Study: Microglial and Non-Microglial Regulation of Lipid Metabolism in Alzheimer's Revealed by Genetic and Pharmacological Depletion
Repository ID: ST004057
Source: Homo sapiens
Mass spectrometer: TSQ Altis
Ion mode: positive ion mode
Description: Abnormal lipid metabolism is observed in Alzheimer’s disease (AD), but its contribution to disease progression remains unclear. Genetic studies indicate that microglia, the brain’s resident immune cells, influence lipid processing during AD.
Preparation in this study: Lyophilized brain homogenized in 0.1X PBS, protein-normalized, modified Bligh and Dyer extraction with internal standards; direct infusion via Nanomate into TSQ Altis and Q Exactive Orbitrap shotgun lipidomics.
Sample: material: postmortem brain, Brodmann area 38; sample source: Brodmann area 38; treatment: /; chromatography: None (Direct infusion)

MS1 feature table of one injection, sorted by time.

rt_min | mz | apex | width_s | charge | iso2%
6.81 | 897.0 | 2.4e5 | 6 | - | -
6.81 | 671.8 | 2.1e5 | 4 | - | -
6.83 | 753.2 | 5.7e5 | 5 | - | -
6.83 | 615.4 | 2.4e5 | 10 | - | -
6.83 | 953.5 | 2.3e5 | 5 | - | -
6.84 | 708.7 | 3.6e5 | 8 | - | -
6.84 | 822.1 | 2.5e5 | 4 | 1 | -
6.84 | 966.1 | 2.2e5 | 15 | - | -
6.85 | 820.4 | 3.5e5 | 12 | - | -
6.85 | 661.5 | 3.0e5 | 110 | - | -
6.85 | 632.0 | 2.4e5 | 5 | - | -
6.87 | 810.3 | 4.4e5 | 11 | - | -
6.87 | 604.8 | 2.5e5 | 30 | - | -
6.87 | 931.6 | 2.3e5 | 30 | - | -
6.88 | 777.2 | 4.1e5 | 8 | - | -
6.88 | 901.4 | 2.3e5 | 29 | - | -
6.88 | 745.1 | 2.1e5 | 3 | - | -
6.89 | 671.0 | 3.1e5 | 7 | - | -
6.89 | 915.7 | 2.3e5 | 10 | - | -
6.95 | 842.9 | 2.4e5 | 4 | - | -
